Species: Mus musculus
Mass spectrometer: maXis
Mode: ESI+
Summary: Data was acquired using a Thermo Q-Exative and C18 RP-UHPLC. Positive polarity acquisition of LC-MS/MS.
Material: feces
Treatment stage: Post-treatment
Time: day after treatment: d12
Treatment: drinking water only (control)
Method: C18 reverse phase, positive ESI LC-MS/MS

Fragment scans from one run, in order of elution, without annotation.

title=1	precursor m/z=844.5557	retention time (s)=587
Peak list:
186.119 | 23
447.280 | 19
505.318 | 18
563.358 | 17
621.399 | 22
679.439 | 18
790.162 | 21
790.503 | 17
841.888 | 15
844.556 | 999

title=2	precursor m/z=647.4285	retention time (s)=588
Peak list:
117.087 | 362
389.240 | 636
410.244 | 401
439.263 | 387
447.276 | 999
468.284 | 334
505.318 | 556
563.357 | 401
621.398 | 642
623.373 | 352

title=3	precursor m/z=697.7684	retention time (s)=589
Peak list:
115.070 | 12
175.125 | 13
177.104 | 18
405.225 | 13
410.237 | 13
419.244 | 14
446.266 | 13
649.071 | 22
649.405 | 12
697.769 | 999

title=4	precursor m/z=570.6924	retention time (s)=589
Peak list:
117.083 | 24
342.207 | 18
389.234 | 29
429.267 | 22
447.275 | 31
467.283 | 13
505.311 | 15
525.334 | 14
563.354 | 32
570.692 | 999

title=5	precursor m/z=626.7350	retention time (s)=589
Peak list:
117.086 | 782
347.189 | 560
380.227 | 516
389.232 | 535
417.247 | 605
446.265 | 999
447.273 | 777
475.284 | 696
504.302 | 548
505.312 | 685

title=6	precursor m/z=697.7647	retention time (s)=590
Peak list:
117.086 | 10
233.164 | 9
405.226 | 8
447.269 | 11
454.261 | 9
477.276 | 8
483.280 | 9
593.357 | 9
649.076 | 14
697.765 | 999

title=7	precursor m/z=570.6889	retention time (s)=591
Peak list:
313.178 | 15
389.233 | 42
409.245 | 16
438.772 | 21
447.271 | 38
467.277 | 17
487.299 | 32
505.309 | 35
563.351 | 25
570.688 | 999

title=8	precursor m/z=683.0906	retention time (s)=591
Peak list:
175.125 | 13
371.220 | 13
417.240 | 14
419.236 | 17
435.238 | 15
593.356 | 12
634.397 | 19
634.720 | 12
679.413 | 12
683.090 | 999

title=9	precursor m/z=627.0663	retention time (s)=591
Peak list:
117.087 | 512
388.222 | 626
389.231 | 999
405.225 | 671
409.245 | 582
417.241 | 708
446.262 | 660
447.270 | 992
505.308 | 768
563.348 | 517

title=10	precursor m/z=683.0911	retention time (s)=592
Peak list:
117.084 | 10
157.113 | 10
175.123 | 12
233.164 | 9
447.271 | 12
490.289 | 12
634.395 | 12
634.722 | 13
679.421 | 9
683.091 | 999

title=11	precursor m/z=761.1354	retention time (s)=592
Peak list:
89.054 | 18
117.085 | 23
144.068 | 18
359.209 | 21
421.224 | 20
712.106 | 28
712.440 | 27
712.775 | 52
713.102 | 24
761.136 | 999

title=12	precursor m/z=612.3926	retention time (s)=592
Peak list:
117.085 | 683
361.200 | 999
380.227 | 674
395.232 | 792
409.246 | 796
419.241 | 915
424.251 | 785
447.272 | 785
453.269 | 705
482.793 | 732

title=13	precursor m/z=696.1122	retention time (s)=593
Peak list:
389.231 | 500
438.269 | 462
447.271 | 522
505.309 | 618
563.349 | 451
621.384 | 463
679.423 | 726
692.417 | 531
692.754 | 540
693.088 | 999

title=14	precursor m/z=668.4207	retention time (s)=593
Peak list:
115.069 | 18
117.086 | 18
233.163 | 17
395.232 | 16
419.240 | 20
424.251 | 20
447.273 | 19
535.325 | 20
637.391 | 15
668.419 | 999

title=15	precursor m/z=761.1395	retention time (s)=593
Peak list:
117.085 | 15
439.263 | 15
447.249 | 15
461.270 | 14
541.324 | 14
697.767 | 14
712.444 | 27
712.780 | 17
755.436 | 14
761.141 | 999

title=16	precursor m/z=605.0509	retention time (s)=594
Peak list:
117.085 | 32
157.117 | 23
389.235 | 34
419.244 | 23
438.264 | 24
447.273 | 39
491.305 | 24
505.306 | 27
603.385 | 23
605.048 | 999

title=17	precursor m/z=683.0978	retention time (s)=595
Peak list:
389.234 | 14
403.234 | 9
447.275 | 20
461.272 | 10
505.315 | 12
563.353 | 15
621.390 | 11
667.395 | 8
679.433 | 10
683.098 | 999

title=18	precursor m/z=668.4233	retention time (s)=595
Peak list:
117.086 | 10
313.186 | 10
389.236 | 8
410.238 | 11
449.259 | 11
453.282 | 9
505.311 | 15
563.353 | 11
621.391 | 12
668.422 | 999

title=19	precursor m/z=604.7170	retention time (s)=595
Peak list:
157.115 | 13
389.235 | 20
433.259 | 21
438.265 | 14
447.272 | 22
467.290 | 17
491.304 | 16
505.317 | 13
563.355 | 21
604.716 | 999

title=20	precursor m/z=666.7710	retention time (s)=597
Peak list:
117.087 | 505
186.117 | 591
380.233 | 740
389.237 | 878
447.278 | 999
448.278 | 474
468.280 | 473
505.314 | 586
621.396 | 525
623.375 | 583

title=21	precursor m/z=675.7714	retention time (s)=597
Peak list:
117.086 | 451
319.161 | 474
389.237 | 559
403.233 | 447
432.254 | 635
447.276 | 630
461.778 | 494
490.295 | 676
653.414 | 999
653.748 | 601

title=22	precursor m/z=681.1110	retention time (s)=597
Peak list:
117.087 | 286
313.190 | 221
409.250 | 273
447.277 | 365
563.356 | 341
677.419 | 512
677.754 | 917
678.089 | 999
678.425 | 529
679.435 | 243

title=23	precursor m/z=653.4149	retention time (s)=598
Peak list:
117.086 | 12
233.166 | 9
389.235 | 11
447.276 | 16
521.308 | 10
563.353 | 10
621.396 | 12
637.388 | 12
651.406 | 9
653.414 | 999

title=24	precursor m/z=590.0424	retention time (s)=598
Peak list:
117.088 | 23
331.197 | 19
389.239 | 22
433.260 | 14
438.271 | 19
447.274 | 40
505.314 | 28
563.357 | 19
587.601 | 13
590.042 | 999

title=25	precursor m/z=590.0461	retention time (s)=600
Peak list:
117.089 | 13
175.128 | 16
389.242 | 23
438.272 | 16
447.277 | 31
496.309 | 12
505.317 | 19
563.361 | 19
564.361 | 12
590.046 | 999

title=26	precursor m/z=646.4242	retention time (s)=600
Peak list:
117.087 | 667
175.128 | 656
371.228 | 532
388.232 | 706
389.238 | 566
405.235 | 542
446.271 | 680
447.278 | 999
463.272 | 577
475.290 | 611

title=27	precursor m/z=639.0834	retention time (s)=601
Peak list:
108.082 | 12
115.071 | 11
389.243 | 23
424.263 | 15
447.284 | 12
482.304 | 12
505.323 | 15
563.360 | 11
621.405 | 10
639.083 | 999

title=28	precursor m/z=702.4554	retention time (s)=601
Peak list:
117.089 | 19
405.239 | 12
419.249 | 18
433.264 | 12
519.327 | 13
653.419 | 12
653.758 | 14
654.089 | 28
654.425 | 14
702.455 | 999

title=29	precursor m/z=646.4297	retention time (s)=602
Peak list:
133.084 | 522
380.236 | 560
389.241 | 999
405.235 | 541
417.256 | 520
438.279 | 540
446.274 | 550
447.283 | 794
475.294 | 579
521.314 | 478

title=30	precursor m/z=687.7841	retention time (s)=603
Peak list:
117.088 | 20
186.122 | 19
424.271 | 18
433.266 | 17
477.294 | 17
639.082 | 18
639.419 | 27
639.748 | 17
651.415 | 20
687.782 | 999

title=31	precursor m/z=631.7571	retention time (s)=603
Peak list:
361.214 | 603
380.238 | 582
395.241 | 636
409.257 | 808
419.252 | 999
424.260 | 779
438.281 | 529
447.281 | 807
453.284 | 639
482.304 | 482

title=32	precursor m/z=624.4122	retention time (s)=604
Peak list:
99.078 | 20
313.193 | 21
389.243 | 26
447.283 | 31
539.998 | 48
549.347 | 25
563.362 | 23
621.409 | 24
622.017 | 231
624.409 | 999

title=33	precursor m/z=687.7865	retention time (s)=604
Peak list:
87.042 | 11
117.090 | 13
175.130 | 11
389.244 | 11
424.265 | 10
447.287 | 12
477.292 | 10
639.097 | 9
679.446 | 11
687.786 | 999

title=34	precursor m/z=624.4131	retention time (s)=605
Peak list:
375.226 | 19
389.247 | 23
438.276 | 20
447.284 | 36
505.329 | 20
540.003 | 21
549.349 | 18
563.372 | 21
622.020 | 145
624.413 | 999

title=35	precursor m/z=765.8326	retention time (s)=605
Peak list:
388.736 | 16
419.250 | 16
432.266 | 20
483.298 | 15
637.400 | 16
716.796 | 43
717.135 | 36
717.471 | 87
717.807 | 28
765.833 | 999

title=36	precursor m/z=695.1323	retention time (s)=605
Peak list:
117.090 | 665
374.219 | 760
377.209 | 693
389.245 | 938
403.243 | 928
409.261 | 883
432.267 | 863
447.286 | 999
461.284 | 879
490.305 | 899

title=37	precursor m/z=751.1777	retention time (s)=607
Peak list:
133.090 | 19
177.112 | 17
439.282 | 20
460.297 | 16
468.306 | 18
702.146 | 31
702.480 | 47
702.811 | 37
703.149 | 23
751.178 | 999

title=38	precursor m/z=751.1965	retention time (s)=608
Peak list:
89.063 | 14
233.182 | 12
439.295 | 14
446.300 | 14
447.307 | 17
463.301 | 13
468.313 | 13
702.161 | 18
702.498 | 29
751.198 | 999

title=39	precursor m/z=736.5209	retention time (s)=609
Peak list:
117.096 | 29
352.230 | 13
395.265 | 13
410.273 | 11
672.806 | 12
687.485 | 25
687.820 | 41
688.156 | 36
688.495 | 20
736.522 | 999

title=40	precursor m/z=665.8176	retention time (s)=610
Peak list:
117.095 | 999
388.258 | 898
389.263 | 610
405.260 | 716
417.279 | 619
438.303 | 667
446.302 | 799
447.306 | 929
463.304 | 600
504.342 | 665

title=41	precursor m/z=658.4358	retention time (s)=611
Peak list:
117.089 | 14
313.191 | 15
361.215 | 12
389.246 | 18
424.265 | 13
438.281 | 14
447.287 | 22
453.288 | 13
563.369 | 15
658.436 | 999

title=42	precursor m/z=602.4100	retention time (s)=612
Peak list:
117.090 | 605
351.219 | 665
380.241 | 680
389.245 | 924
409.260 | 934
438.281 | 808
447.285 | 999
467.303 | 755
496.322 | 617
505.324 | 619

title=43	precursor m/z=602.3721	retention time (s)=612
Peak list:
313.173 | 619
351.196 | 662
380.217 | 497
389.221 | 839
409.235 | 649
409.735 | 463
438.253 | 630
447.259 | 999
467.277 | 586
467.773 | 377

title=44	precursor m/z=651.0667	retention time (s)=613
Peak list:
380.219 | 559
389.225 | 722
395.220 | 653
409.235 | 597
419.231 | 666
424.238 | 690
447.257 | 999
453.257 | 917
477.271 | 682
482.275 | 592

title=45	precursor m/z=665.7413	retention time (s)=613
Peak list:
117.082 | 644
380.216 | 671
417.234 | 999
438.249 | 555
446.253 | 853
447.258 | 707
463.255 | 698
467.278 | 571
475.271 | 864
504.292 | 577

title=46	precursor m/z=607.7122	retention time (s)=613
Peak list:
313.176 | 408
389.222 | 412
438.260 | 461
447.258 | 452
505.296 | 508
563.331 | 436
605.349 | 601
605.602 | 999
605.855 | 586
606.101 | 427

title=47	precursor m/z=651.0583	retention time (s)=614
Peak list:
361.187 | 559
380.213 | 440
389.216 | 529
395.215 | 999
409.230 | 582
419.224 | 481
424.237 | 562
438.247 | 485
447.253 | 764
453.254 | 616

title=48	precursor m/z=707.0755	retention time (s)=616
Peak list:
175.115 | 10
389.213 | 13
438.241 | 13
439.239 | 11
475.260 | 10
563.324 | 11
658.377 | 11
658.715 | 12
659.050 | 10
707.076 | 999

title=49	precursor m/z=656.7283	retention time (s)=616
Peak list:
395.212 | 566
419.221 | 731
424.226 | 657
438.244 | 828
447.248 | 920
453.247 | 687
496.286 | 700
505.288 | 819
607.346 | 597
653.367 | 999

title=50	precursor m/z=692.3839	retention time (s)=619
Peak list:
233.147 | 13
388.197 | 9
389.205 | 10
417.212 | 11
446.227 | 9
447.237 | 10
621.342 | 11
643.689 | 11
644.023 | 9
692.383 | 999

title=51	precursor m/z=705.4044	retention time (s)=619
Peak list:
117.077 | 864
389.204 | 757
410.205 | 736
439.224 | 799
447.237 | 910
497.254 | 871
505.272 | 823
701.712 | 791
702.045 | 999
702.382 | 923

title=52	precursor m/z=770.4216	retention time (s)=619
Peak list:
692.383 | 18
706.724 | 26
707.053 | 24
716.384 | 20
721.395 | 26
721.730 | 45
722.066 | 44
722.399 | 17
767.415 | 17
770.422 | 999

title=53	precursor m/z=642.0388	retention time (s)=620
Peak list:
375.191 | 517
402.210 | 550
433.224 | 507
447.239 | 999
460.243 | 436
505.273 | 665
518.281 | 419
549.293 | 560
607.323 | 435
621.344 | 529

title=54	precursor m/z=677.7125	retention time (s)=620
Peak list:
99.067 | 22
424.222 | 21
505.271 | 18
563.311 | 19
629.021 | 23
629.352 | 29
674.857 | 20
675.362 | 22
675.610 | 27
677.712 | 999

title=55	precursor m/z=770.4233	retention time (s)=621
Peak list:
117.079 | 22
447.234 | 21
692.046 | 21
692.386 | 31
706.732 | 25
707.054 | 24
716.044 | 21
721.395 | 37
721.731 | 41
770.425 | 999

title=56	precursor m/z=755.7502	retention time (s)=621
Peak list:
117.076 | 17
445.226 | 15
637.353 | 17
692.380 | 19
706.724 | 50
707.061 | 62
707.393 | 53
707.726 | 48
753.408 | 20
755.751 | 999

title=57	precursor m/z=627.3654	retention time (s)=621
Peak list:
117.078 | 387
380.200 | 486
389.205 | 768
409.219 | 501
438.234 | 559
447.239 | 999
467.254 | 529
505.275 | 723
563.308 | 572
621.345 | 707

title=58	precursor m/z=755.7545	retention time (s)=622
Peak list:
367.185 | 15
453.241 | 15
482.259 | 15
512.265 | 18
599.814 | 15
678.375 | 18
707.065 | 27
707.390 | 52
707.739 | 17
755.756 | 999

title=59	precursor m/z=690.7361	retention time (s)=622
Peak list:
389.208 | 584
417.217 | 665
438.240 | 623
446.234 | 729
447.241 | 661
505.277 | 999
563.313 | 543
621.347 | 632
643.696 | 665
679.384 | 560

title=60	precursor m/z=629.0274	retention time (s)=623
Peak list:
380.204 | 17
389.211 | 15
409.223 | 14
438.238 | 13
447.246 | 20
467.258 | 11
505.281 | 13
563.313 | 20
621.349 | 19
629.028 | 999

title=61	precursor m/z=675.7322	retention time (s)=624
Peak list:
117.078 | 706
389.209 | 682
424.226 | 650
438.241 | 660
453.242 | 630
511.282 | 715
563.317 | 733
628.690 | 862
629.025 | 999
629.360 | 744

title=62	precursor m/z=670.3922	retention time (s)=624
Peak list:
361.181 | 498
395.207 | 505
419.217 | 609
424.227 | 999
424.729 | 482
438.241 | 569
447.246 | 886
467.253 | 487
482.264 | 518
511.281 | 523

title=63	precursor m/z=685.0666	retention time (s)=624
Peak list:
388.200 | 805
389.206 | 698
446.238 | 999
505.275 | 789
533.294 | 495
628.692 | 497
629.022 | 903
629.362 | 514
662.714 | 509
663.377 | 666

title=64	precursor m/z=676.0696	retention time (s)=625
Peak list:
389.210 | 707
409.222 | 588
424.229 | 704
447.244 | 999
453.241 | 714
477.255 | 545
621.356 | 690
628.693 | 791
629.031 | 824
629.360 | 555

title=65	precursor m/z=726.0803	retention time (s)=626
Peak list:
117.078 | 25
409.222 | 19
439.231 | 19
453.244 | 29
677.383 | 81
677.721 | 144
678.059 | 56
678.394 | 28
678.724 | 19
726.082 | 999

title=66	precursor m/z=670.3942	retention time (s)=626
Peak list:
117.078 | 726
389.211 | 822
395.207 | 711
409.729 | 745
419.215 | 719
424.229 | 999
438.241 | 731
447.248 | 693
482.263 | 832
511.282 | 759

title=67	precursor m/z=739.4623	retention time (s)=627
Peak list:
380.217 | 741
438.257 | 787
447.262 | 770
519.293 | 839
692.089 | 797
692.421 | 864
692.754 | 724
735.773 | 780
736.441 | 999
737.446 | 851

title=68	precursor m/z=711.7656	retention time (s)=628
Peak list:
87.038 | 22
417.234 | 23
662.739 | 38
663.070 | 86
663.407 | 64
663.734 | 32
677.406 | 34
692.085 | 35
692.419 | 36
711.767 | 999

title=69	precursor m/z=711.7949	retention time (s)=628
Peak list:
405.229 | 14
446.272 | 16
533.327 | 15
662.760 | 38
663.098 | 38
663.432 | 44
663.762 | 33
692.458 | 25
709.948 | 14
711.794 | 999

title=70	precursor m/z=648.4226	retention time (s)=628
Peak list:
175.128 | 21
186.119 | 21
351.214 | 20
389.239 | 37
409.260 | 30
447.281 | 27
505.320 | 21
554.362 | 25
621.400 | 28
648.422 | 999

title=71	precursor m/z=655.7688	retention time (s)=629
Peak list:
380.238 | 625
389.238 | 707
409.255 | 911
431.265 | 624
431.772 | 527
438.273 | 658
447.279 | 999
460.288 | 880
489.310 | 616
489.808 | 512

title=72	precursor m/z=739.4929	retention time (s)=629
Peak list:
115.073 | 495
389.240 | 698
432.258 | 497
447.280 | 583
490.297 | 748
505.324 | 578
519.315 | 579
735.803 | 999
736.134 | 832
736.470 | 963

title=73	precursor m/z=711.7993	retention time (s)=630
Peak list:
389.240 | 10
467.302 | 10
475.293 | 13
496.315 | 12
505.327 | 11
662.766 | 14
663.104 | 18
663.433 | 29
663.766 | 9
711.800 | 999

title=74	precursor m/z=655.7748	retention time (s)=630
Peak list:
371.232 | 763
375.224 | 759
380.240 | 737
389.242 | 780
402.250 | 552
409.257 | 921
438.277 | 592
438.781 | 628
447.284 | 999
460.290 | 848

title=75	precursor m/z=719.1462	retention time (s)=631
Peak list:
439.267 | 440
449.259 | 474
662.770 | 999
663.097 | 948
663.435 | 504
663.772 | 462
696.784 | 450
697.126 | 601
697.453 | 438
716.790 | 506

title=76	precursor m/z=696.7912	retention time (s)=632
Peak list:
108.085 | 33
117.089 | 25
395.743 | 26
505.319 | 25
540.344 | 23
648.093 | 45
648.427 | 80
648.762 | 68
649.098 | 24
696.790 | 999

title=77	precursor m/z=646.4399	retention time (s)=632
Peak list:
117.088 | 486
380.237 | 578
389.244 | 743
409.257 | 484
438.278 | 839
447.284 | 999
467.300 | 675
505.325 | 593
563.367 | 485
621.409 | 602

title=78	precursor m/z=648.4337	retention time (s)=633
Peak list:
389.248 | 20
409.260 | 15
438.282 | 20
447.287 | 14
467.303 | 13
496.321 | 12
505.327 | 18
621.412 | 14
645.665 | 20
648.434 | 999

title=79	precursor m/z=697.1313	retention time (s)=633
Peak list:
395.245 | 14
438.283 | 15
447.285 | 16
467.303 | 14
477.297 | 17
648.099 | 15
648.431 | 34
648.767 | 37
649.102 | 15
697.130 | 999

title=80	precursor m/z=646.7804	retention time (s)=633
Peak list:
380.239 | 688
389.247 | 716
409.259 | 999
438.282 | 561
447.286 | 654
467.303 | 611
505.327 | 575
525.343 | 496
563.371 | 641
621.411 | 638

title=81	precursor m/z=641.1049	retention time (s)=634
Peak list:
380.239 | 895
389.245 | 618
409.262 | 999
409.765 | 615
438.281 | 939
438.785 | 516
447.287 | 742
467.300 | 666
496.322 | 567
496.824 | 577

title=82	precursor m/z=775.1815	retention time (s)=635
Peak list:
409.262 | 22
697.140 | 28
697.467 | 28
711.469 | 22
712.147 | 23
726.151 | 31
726.482 | 60
726.816 | 43
727.153 | 28
775.183 | 999

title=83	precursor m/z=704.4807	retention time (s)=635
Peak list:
388.741 | 376
417.263 | 366
446.279 | 361
496.316 | 364
504.322 | 450
648.100 | 999
648.438 | 650
648.772 | 558
682.120 | 363
682.460 | 688

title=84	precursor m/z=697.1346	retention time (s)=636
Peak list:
419.258 | 10
424.265 | 9
453.287 | 9
482.311 | 9
505.329 | 11
511.325 | 11
648.436 | 14
648.770 | 12
649.103 | 12
697.135 | 999

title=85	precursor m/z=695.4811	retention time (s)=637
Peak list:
366.227 | 333
438.284 | 362
477.300 | 346
505.331 | 380
648.101 | 945
648.436 | 999
648.771 | 610
651.421 | 398
693.202 | 355
693.456 | 319

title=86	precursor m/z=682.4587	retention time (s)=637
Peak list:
117.091 | 21
389.248 | 18
433.275 | 17
447.288 | 26
491.318 | 15
563.372 | 18
662.774 | 17
663.113 | 17
679.189 | 16
682.458 | 999

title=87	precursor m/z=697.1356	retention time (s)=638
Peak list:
371.238 | 10
395.247 | 10
409.266 | 9
419.258 | 13
424.270 | 9
453.289 | 9
505.332 | 10
621.410 | 9
648.435 | 14
697.135 | 999

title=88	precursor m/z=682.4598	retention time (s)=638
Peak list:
373.740 | 12
389.252 | 20
409.268 | 13
447.294 | 17
460.296 | 18
467.302 | 19
491.315 | 12
525.345 | 12
679.456 | 19
682.460 | 999

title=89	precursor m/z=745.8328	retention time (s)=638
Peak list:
117.091 | 19
389.246 | 19
695.456 | 19
696.797 | 82
697.133 | 84
697.468 | 72
697.804 | 47
698.134 | 28
726.148 | 18
745.832 | 999

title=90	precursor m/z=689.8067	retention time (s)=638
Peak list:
117.091 | 641
409.265 | 594
419.258 | 631
424.272 | 999
438.284 | 787
453.289 | 995
482.314 | 849
648.097 | 946
648.437 | 981
667.452 | 839

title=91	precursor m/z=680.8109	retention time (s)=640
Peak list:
380.246 | 623
402.262 | 630
409.265 | 714
431.277 | 939
433.277 | 833
447.293 | 999
460.299 | 779
505.335 | 620
563.378 | 700
621.417 | 763

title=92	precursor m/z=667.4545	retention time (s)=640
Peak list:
389.253 | 26
447.294 | 39
467.305 | 39
496.331 | 25
496.828 | 21
621.421 | 25
648.107 | 36
648.437 | 55
648.779 | 24
667.454 | 999

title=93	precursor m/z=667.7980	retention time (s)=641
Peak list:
438.294 | 33
447.300 | 27
467.312 | 27
467.816 | 18
505.342 | 28
525.355 | 23
648.113 | 22
648.451 | 29
648.783 | 23
667.798 | 999

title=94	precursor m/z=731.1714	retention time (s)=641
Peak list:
380.251 | 13
389.256 | 13
431.279 | 14
489.320 | 14
682.136 | 36
682.468 | 53
682.802 | 63
683.143 | 32
729.500 | 14
731.173 | 999

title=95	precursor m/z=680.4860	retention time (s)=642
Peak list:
117.092 | 819
380.253 | 589
389.254 | 611
402.265 | 776
409.274 | 724
431.285 | 999
438.293 | 596
496.338 | 633
525.358 | 612
563.383 | 724

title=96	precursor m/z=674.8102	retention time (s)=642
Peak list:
117.092 | 817
409.273 | 846
431.287 | 999
438.292 | 757
447.300 | 823
460.308 | 638
467.318 | 683
467.812 | 641
489.325 | 872
518.354 | 675

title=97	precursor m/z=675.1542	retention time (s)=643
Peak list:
373.246 | 920
375.245 | 650
402.271 | 670
431.293 | 787
433.293 | 877
438.302 | 999
447.305 | 689
460.312 | 928
489.836 | 708
496.345 | 719

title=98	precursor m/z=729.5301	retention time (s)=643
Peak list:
175.136 | 196
359.234 | 190
389.258 | 212
409.778 | 193
446.297 | 197
463.303 | 190
682.146 | 999
682.480 | 994
682.816 | 390
683.153 | 331

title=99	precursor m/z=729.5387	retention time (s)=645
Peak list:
342.230 | 199
447.312 | 286
563.400 | 219
679.490 | 270
682.156 | 683
682.490 | 999
682.827 | 428
683.158 | 418
726.179 | 226
726.515 | 318

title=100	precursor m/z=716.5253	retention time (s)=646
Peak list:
395.275 | 18
409.285 | 14
453.314 | 13
505.365 | 13
651.462 | 16
667.490 | 35
667.826 | 62
668.157 | 64
668.490 | 39
716.526 | 999
